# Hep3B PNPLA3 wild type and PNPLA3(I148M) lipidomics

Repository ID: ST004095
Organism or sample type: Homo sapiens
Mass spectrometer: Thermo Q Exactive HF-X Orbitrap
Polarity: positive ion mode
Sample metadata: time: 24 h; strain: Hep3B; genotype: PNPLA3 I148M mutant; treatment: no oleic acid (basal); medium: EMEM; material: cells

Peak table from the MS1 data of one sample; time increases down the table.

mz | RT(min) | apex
778.5971 | 12.27 | 1.0e6
718.6461 | 12.27 | 1.0e6
707.6054 | 12.27 | 8.8e5
912.6483 | 12.27 | 5.4e5
800.6072 | 12.29 | 5.6e6
681.6504 | 12.29 | 4.5e6
820.5810 | 12.29 | 3.0e6
526.4313 | 12.29 | 1.5e6
772.6675 | 12.29 | 8.6e5
695.6445 | 12.29 | 5.0e5
742.5743 | 12.30 | 1.9e6
667.6135 | 12.30 | 1.8e6
614.4835 | 12.30 | 1.6e6
723.6015 | 12.30 | 1.6e6
745.6561 | 12.30 | 1.6e6
665.6554 | 12.30 | 1.5e6
658.5099 | 12.30 | 1.4e6
584.4731 | 12.30 | 1.4e6
540.4469 | 12.30 | 1.2e6
702.5361 | 12.30 | 1.2e6
810.5316 | 12.30 | 9.5e5
848.5559 | 12.30 | 8.7e5
704.5555 | 12.30 | 7.9e5
571.4611 | 12.30 | 6.7e5
338.3416 | 12.30 | 5.3e5
274.2739 | 12.32 | 1.5e6
556.4418 | 12.32 | 1.2e6
719.5764 | 12.33 | 1.9e6
684.6116 | 12.33 | 8.3e5
683.6573 | 12.33 | 7.2e5
768.5903 | 12.35 | 7.0e6
681.4833 | 12.35 | 8.2e5
823.5436 | 12.35 | 8.1e5
700.5276 | 12.35 | 6.7e5
854.6378 | 12.35 | 5.1e5
814.6055 | 12.35 | 5.0e5
832.5825 | 12.36 | 6.9e6
577.5189 | 12.36 | 1.5e6
801.6107 | 12.36 | 1.3e6
828.6219 | 12.36 | 8.6e5
810.5111 | 12.36 | 7.6e5
752.5208 | 12.36 | 6.0e5
682.6535 | 12.38 | 2.3e6
589.5193 | 12.38 | 9.3e5
570.4577 | 12.39 | 1.8e6
744.5888 | 12.39 | 1.5e6
828.5755 | 12.39 | 1.3e6
770.5980 | 12.39 | 1.0e6
882.5985 | 12.39 | 9.7e5
659.5135 | 12.39 | 6.4e5
468.3892 | 12.39 | 5.9e5
718.5740 | 12.40 | 4.4e6
586.5169 | 12.40 | 1.1e6
628.5379 | 12.40 | 9.6e5
512.4158 | 12.40 | 8.7e5
874.5612 | 12.40 | 6.9e5
932.6222 | 12.42 | 7.0e6
856.5822 | 12.42 | 5.2e6
655.5656 | 12.42 | 4.9e6
858.5964 | 12.42 | 3.3e6
546.5244 | 12.42 | 3.0e6
826.5593 | 12.42 | 1.2e6
726.5431 | 12.42 | 6.9e5
564.5346 | 12.43 | 3.0e6
915.5946 | 12.43 | 1.6e6
772.5240 | 12.45 | 2.1e6
780.5906 | 12.45 | 1.5e6
1502.1161 | 12.45 | 1.3e6
601.5184 | 12.45 | 1.2e6
757.6216 | 12.45 | 1.1e6
740.4222 | 12.46 | 4.1e6
728.7851 | 12.46 | 3.9e6
1594.1775 | 12.46 | 2.5e6
1465.1678 | 12.46 | 1.6e6
632.5252 | 12.46 | 1.5e6
719.5424 | 12.46 | 1.2e6
754.4927 | 12.48 | 3.9e6
1568.1594 | 12.48 | 2.6e6
729.7763 | 12.48 | 1.9e6
1516.1297 | 12.48 | 1.6e6
889.5799 | 12.49 | 4.5e6
766.7510 | 12.49 | 4.1e6
1596.1918 | 12.49 | 3.3e6
1518.1423 | 12.49 | 2.5e6
734.9348 | 12.49 | 1.8e6
1503.1203 | 12.49 | 1.8e6
734.5087 | 12.51 | 4.7e6
1529.1340 | 12.51 | 2.9e6
1595.1792 | 12.51 | 2.1e6
1649.1541 | 12.51 | 1.5e6
214.4573 | 12.52 | 4.1e6
1526.1155 | 12.52 | 3.6e6
1544.1579 | 12.52 | 3.0e6
1518.6435 | 12.52 | 1.9e6
761.1909 | 12.54 | 2.0e6
302.7877 | 12.54 | 1.5e6
760.4108 | 12.55 | 2.9e6
754.4853 | 12.56 | 6.9e6
760.4798 | 12.56 | 6.4e6
760.7134 | 12.56 | 5.7e6
214.4543 | 12.56 | 3.8e6
651.5346 | 12.58 | 5.0e6
760.1836 | 12.58 | 3.7e6
760.9544 | 12.58 | 3.6e6
1151.8642 | 12.58 | 3.4e6
1578.1463 | 12.58 | 2.9e6
765.5989 | 12.58 | 2.4e6
760.2005 | 12.59 | 4.2e6
771.5749 | 12.59 | 3.8e6
760.9687 | 12.61 | 4.4e6
762.6717 | 12.61 | 2.1e6
1533.1590 | 12.61 | 1.7e6
844.5377 | 12.61 | 1.5e6
760.4566 | 12.62 | 5.2e6
760.7354 | 12.62 | 3.6e6
692.5222 | 12.62 | 3.5e6
1531.6501 | 12.62 | 2.5e6
825.6189 | 12.62 | 1.6e6
728.6039 | 12.62 | 1.5e6
1543.1478 | 12.64 | 2.9e6
1151.3635 | 12.64 | 2.1e6
761.2129 | 12.64 | 2.1e6
1544.6576 | 12.65 | 3.0e6
910.6449 | 12.67 | 1.8e6
1164.3724 | 12.67 | 1.7e6
302.7926 | 12.68 | 1.6e6
1542.1449 | 12.70 | 3.0e6
1568.1583 | 12.70 | 1.6e6
1581.1615 | 12.70 | 1.4e6
1575.2077 | 12.70 | 9.7e5
815.5623 | 12.71 | 1.9e6
754.4962 | 12.72 | 7.0e6
1572.1931 | 12.72 | 5.9e6
786.5322 | 12.72 | 4.4e6
755.4801 | 12.72 | 3.5e6
767.7687 | 12.72 | 3.5e6
780.1918 | 12.72 | 3.1e6
824.6160 | 12.72 | 3.1e6
793.0863 | 12.72 | 3.1e6
781.1823 | 12.72 | 1.8e6
794.1041 | 12.72 | 1.6e6
772.0771 | 12.72 | 1.5e6
799.5448 | 12.72 | 1.5e6
786.5151 | 12.74 | 5.2e6
606.5530 | 12.74 | 2.1e6
786.4911 | 12.74 | 2.0e6
787.0074 | 12.74 | 1.3e6
836.5469 | 12.74 | 9.6e5
882.6064 | 12.75 | 4.0e6
785.0845 | 12.75 | 1.7e6
1508.1484 | 12.75 | 1.3e6
824.5570 | 12.75 | 1.2e6
740.5196 | 12.77 | 4.2e6
1436.0664 | 12.77 | 4.0e6
750.5442 | 12.77 | 3.8e6
809.5871 | 12.78 | 4.6e6
758.6253 | 12.80 | 5.0e6
1001.9055 | 12.80 | 1.6e6
1532.1537 | 12.81 | 4.0e6
767.5395 | 12.81 | 3.1e6
986.8853 | 12.81 | 2.1e6
1597.1983 | 12.83 | 3.1e6
780.5546 | 12.83 | 2.1e6
643.5656 | 12.83 | 1.7e6
806.5679 | 12.83 | 1.1e6
1507.1417 | 12.84 | 3.1e6
1526.1149 | 12.84 | 1.4e6
1531.1507 | 12.86 | 7.0e6
766.5360 | 12.86 | 5.5e6
963.9049 | 12.86 | 5.1e6
537.5352 | 12.86 | 1.7e6
738.6511 | 12.86 | 1.5e6
1570.1778 | 12.87 | 4.9e6
866.5888 | 12.89 | 5.8e6
202.6467 | 12.89 | 1.0e6
1599.2074 | 12.89 | 9.1e5
202.6513 | 12.89 | 8.3e5
833.5860 | 12.90 | 2.7e6
738.5444 | 12.90 | 1.7e6
864.5748 | 12.90 | 1.7e6
1486.0849 | 12.92 | 3.2e6
817.3881 | 12.92 | 1.8e6
1620.1943 | 12.92 | 1.6e6
803.8974 | 12.92 | 1.5e6
1551.1204 | 12.92 | 1.0e6
1005.8563 | 12.93 | 2.4e6
1502.1156 | 12.93 | 2.2e6
1000.9002 | 12.95 | 2.3e6
768.9311 | 12.95 | 1.6e6
908.6211 | 12.95 | 1.5e6
1604.1606 | 12.95 | 1.2e6
227.0701 | 12.95 | 7.8e5
768.4471 | 12.96 | 2.6e6
762.3670 | 12.97 | 6.3e6
774.8158 | 12.97 | 6.2e6
1920.8773 | 12.97 | 3.3e6
775.8323 | 12.97 | 3.1e6
763.3570 | 12.97 | 3.0e6
806.5049 | 12.97 | 1.7e6
1006.8601 | 12.97 | 1.3e6
